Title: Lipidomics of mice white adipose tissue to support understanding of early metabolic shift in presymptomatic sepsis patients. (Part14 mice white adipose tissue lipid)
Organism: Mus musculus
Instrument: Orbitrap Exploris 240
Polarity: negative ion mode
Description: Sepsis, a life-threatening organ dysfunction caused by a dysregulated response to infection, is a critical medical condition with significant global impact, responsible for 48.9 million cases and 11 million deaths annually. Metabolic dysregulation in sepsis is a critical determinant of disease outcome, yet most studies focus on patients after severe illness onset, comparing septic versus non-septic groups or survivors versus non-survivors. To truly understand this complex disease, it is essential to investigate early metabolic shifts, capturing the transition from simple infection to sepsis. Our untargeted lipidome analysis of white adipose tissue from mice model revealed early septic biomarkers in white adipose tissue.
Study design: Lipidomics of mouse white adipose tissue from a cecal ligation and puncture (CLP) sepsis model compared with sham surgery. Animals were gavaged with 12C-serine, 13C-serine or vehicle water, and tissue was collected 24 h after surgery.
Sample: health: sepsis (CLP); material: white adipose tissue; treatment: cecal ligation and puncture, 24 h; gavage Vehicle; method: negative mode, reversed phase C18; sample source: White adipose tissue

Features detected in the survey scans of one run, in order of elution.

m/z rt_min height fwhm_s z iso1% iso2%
654.087 5.28 3.6e5 5 - - -
217.866 5.28 3.5e5 39 - - -
869.519 5.28 3.0e5 5 1 41 -
849.111 5.28 2.9e5 5 1 69 71
201.071 5.28 2.6e5 4 - - -
782.532 5.30 8.5e5 14 1 39 18
203.087 5.30 8.4e5 5 - - -
861.112 5.30 7.2e5 5 1 39 25
653.086 5.30 4.5e5 5 - - -
868.003 5.30 3.2e5 5 1 85 -
793.141 5.30 2.6e5 5 - - -
655.088 5.30 2.5e5 5 - - -
257.819 5.30 2.4e5 44 - - -
746.553 5.30 2.2e5 6 - - -
668.247 5.30 2.0e5 5 - - -
939.042 5.30 1.8e5 5 1 80 -
870.002 5.31 4.3e5 5 1 58 47
815.140 5.31 3.4e5 6 1 78 71
492.109 5.31 2.6e5 39 - - -
203.074 5.31 2.5e5 5 - - -
904.113 5.31 2.4e5 5 1 76 -
833.035 5.31 2.3e5 5 1 84 91
239.903 5.31 1.8e5 77 - - -
836.543 5.31 1.5e5 6 - - -
252.997 5.31 1.5e5 33 - - -
841.524 5.32 6.2e5 6 1 53 -
604.435 5.32 2.6e5 9 - - -
658.445 5.32 2.4e5 5 - - -
760.513 5.33 6.3e5 6 1 55 -
772.514 5.33 5.7e5 8 1 58 -
771.516 5.33 2.0e5 5 - - -
749.546 5.33 1.9e5 3 - - -
916.532 5.34 3.9e5 7 1 48 -
806.496 5.35 2.6e5 7 - - -
978.502 5.35 1.9e5 5 - - -
797.534 5.36 4.2e5 6 - - -
299.002 5.36 2.7e5 48 - - -
716.522 5.36 1.5e5 5 1 51 -
807.501 5.38 7.8e5 6 1 46 11
768.518 5.38 4.4e5 7 1 47 21
714.508 5.38 3.0e5 6 1 46 -
633.346 5.39 2.3e5 5 1 31 42
816.499 5.39 1.7e5 8 1 51 -
612.445 5.40 8.7e5 6 1 33 8
544.458 5.40 8.0e5 6 1 38 7
526.448 5.40 3.7e5 6 1 47 -
498.452 5.40 2.6e5 6 1 39 -
623.317 5.40 2.6e5 5 1 34 73
561.448 5.40 2.6e5 7 1 40 -
772.453 5.40 1.9e5 6 1 51 -
594.435 5.40 1.7e5 7 1 36 -
842.128 5.41 8.0e5 5 1 61 48
822.071 5.41 7.3e5 4 1 58 102
835.098 5.41 6.4e5 5 1 55 22
534.429 5.41 4.5e5 6 1 37 34
956.154 5.41 2.2e5 5 1 78 73
875.147 5.41 1.9e5 6 1 75 56
882.085 5.41 1.6e5 5 1 64 89
892.081 5.41 1.6e5 7 - - -
803.105 5.43 8.4e5 7 1 72 55
297.047 5.43 4.5e5 12 - - -
1007.148 5.43 2.4e5 5 1 85 68
929.132 5.43 1.9e5 5 1 87 105
741.213 5.43 1.6e5 4 1 56 -
732.518 5.45 4.4e5 10 1 54 16
849.110 5.47 2.6e5 7 - - -
742.481 5.47 2.5e5 7 1 43 -
850.111 5.47 2.4e5 5 - - -
786.528 5.48 4.6e5 8 1 47 -
666.492 5.49 1.9e5 4 1 45 -
1055.464 5.50 4.5e5 6 1 59 21
800.536 5.50 2.1e5 7 - - -
955.487 5.50 2.0e5 7 - - -
987.476 5.51 9.7e5 5 1 48 13
993.492 5.51 4.4e5 5 1 44 18
973.486 5.51 3.0e5 7 1 48 -
1002.439 5.51 2.9e5 6 1 52 -
957.439 5.51 2.7e5 5 1 43 -
915.475 5.51 2.4e5 6 1 43 47
494.106 5.51 2.4e5 38 - - -
421.226 5.51 2.1e5 10 1 28 -
941.480 5.51 1.8e5 5 1 91 -
297.153 5.51 1.5e5 80 - - -
573.448 5.52 9.4e5 5 1 33 10
546.429 5.52 8.3e5 5 1 40 32
510.453 5.52 3.6e5 6 1 45 -
953.121 5.52 3.5e5 7 1 90 81
371.066 5.52 3.3e5 12 1 31 16
956.435 5.52 2.6e5 5 - - -
710.476 5.52 2.5e5 7 1 41 -
1024.422 5.52 1.9e5 5 1 95 29
203.082 5.52 1.5e5 8 - - -
878.031 5.53 3.9e5 5 1 70 -
903.115 5.53 1.7e5 6 - - -
815.140 5.53 1.6e5 5 1 79 -
888.061 5.55 8.7e5 6 1 71 59
857.131 5.55 7.3e5 5 - - -
806.136 5.55 7.0e5 5 1 69 56
779.115 5.55 6.7e5 5 1 68 90
858.131 5.55 6.6e5 5 - - -
604.435 5.55 6.5e5 6 1 38 12
729.178 5.55 6.2e5 10 1 64 52
671.099 5.55 2.5e5 6 1 58 53
635.317 5.55 2.3e5 6 1 33 63
645.346 5.55 1.8e5 7 1 33 -
859.116 5.56 3.6e5 7 1 78 63
653.087 5.56 3.1e5 6 1 49 39
732.176 5.56 1.7e5 10 1 35 -
756.518 5.57 7.4e5 8 1 52 -
880.028 5.57 3.2e5 6 1 60 -
733.484 5.57 1.7e5 7 - - -
714.508 5.58 2.9e5 7 1 47 -
910.502 5.58 1.8e5 8 - - -
760.453 5.60 9.0e5 7 1 42 13
842.516 5.60 7.9e5 7 1 54 15
904.486 5.60 4.8e5 7 1 46 -
732.482 5.60 3.7e5 7 - - -
972.472 5.60 3.0e5 5 - - -
890.410 5.60 2.3e5 8 1 69 -
745.551 5.60 2.1e5 7 1 63 -
828.441 5.60 2.0e5 7 1 52 -
1421.996 5.60 1.8e5 5 1 104 57
854.441 5.60 1.6e5 7 - - -
221.025 5.61 6.9e5 67 - - -
822.423 5.61 5.3e5 7 1 50 17
764.500 5.61 2.9e5 7 1 47 50
837.388 5.61 1.9e5 5 1 75 -
819.137 5.61 1.7e5 7 1 73 56
554.202 5.63 5.6e5 6 1 30 59
589.313 5.64 4.3e5 6 1 40 -
598.209 5.64 2.1e5 6 1 46 63
588.180 5.64 1.5e5 7 1 46 90
849.110 5.65 5.0e5 7 1 73 56
548.167 5.65 4.7e5 7 1 34 12
636.445 5.65 2.8e5 5 1 32 -
1007.149 5.65 2.2e5 5 1 94 84
545.306 5.65 2.1e5 5 1 43 -
876.145 5.65 1.7e5 6 1 78 41
491.359 5.66 2.2e5 24 1 35 -
865.524 5.66 1.7e5 6 - - -
951.521 5.68 9.8e5 6 1 56 16
1013.491 5.68 5.8e5 6 1 62 24
1019.507 5.68 2.4e5 6 - - -
999.503 5.68 2.0e5 5 1 56 23
1028.453 5.68 1.8e5 7 1 53 -
1081.478 5.69 2.9e5 6 1 62 29
982.450 5.69 1.7e5 7 1 87 -
1013.088 5.69 1.6e5 6 1 89 82
760.492 5.71 8.6e5 6 1 45 16
786.529 5.71 8.2e5 6 1 44 8
892.531 5.71 4.8e5 7 1 49 17
900.575 5.71 1.9e5 6 1 53 -
235.926 5.72 5.3e5 36 - - -
239.949 5.72 4.6e5 33 - - -
225.897 5.72 3.6e5 75 - - -
231.932 5.72 2.1e5 27 - - -
241.946 5.72 1.7e5 20 - - -
227.894 5.72 1.6e5 34 - - -
874.561 5.73 1.2e6 13 1 55 23
789.144 5.73 1.0e6 5 1 68 53
954.501 5.73 2.4e5 8 1 49 21
810.508 5.73 2.3e5 5 1 42 -
858.069 5.74 2.6e5 6 1 60 53
857.131 5.74 1.6e5 6 1 63 45
863.163 5.75 1.0e6 6 1 71 67
833.518 5.75 9.2e5 10 1 47 14
630.450 5.75 6.5e5 7 1 38 8
817.157 5.75 6.3e5 5 1 80 58
829.115 5.75 2.6e5 5 1 71 61
727.107 5.75 2.5e5 6 1 62 51
848.039 5.75 2.0e5 6 1 81 104
655.067 5.75 2.0e5 6 1 59 41
936.492 5.75 1.6e5 7 1 48 -
747.116 5.76 2.8e5 4 1 60 29
909.551 5.77 3.0e5 5 1 45 -
346.018 5.79 1.7e5 71 - - -
808.575 5.80 3.1e5 9 1 50 17
733.550 5.82 9.2e5 7 1 41 10
730.480 5.82 7.0e5 8 1 50 -
758.534 5.82 4.8e5 10 1 44 11
207.837 5.82 3.8e5 22 - - -
875.145 5.82 2.3e5 6 - - -
877.145 5.82 1.9e5 7 1 50 31
494.106 5.82 1.8e5 22 - - -
1007.148 5.83 6.1e5 6 1 79 73
1038.077 5.83 4.7e5 6 1 84 76
956.153 5.83 4.3e5 6 1 67 79
929.132 5.83 3.6e5 7 1 81 104
849.111 5.83 3.2e5 6 1 78 78
1028.049 5.83 3.0e5 6 1 75 104
876.146 5.83 2.1e5 6 - - -
1011.131 5.83 1.9e5 6 1 54 -
646.286 5.83 1.5e5 7 1 31 63
770.535 5.84 3.9e5 5 1 43 14
748.453 5.84 2.7e5 5 1 41 -
810.424 5.84 1.6e5 7 1 51 -
788.073 5.86 4.6e5 5 1 60 84
798.102 5.86 3.3e5 5 1 52 41
492.109 5.86 1.9e5 21 1 32 -
769.148 5.87 4.2e5 6 1 68 45
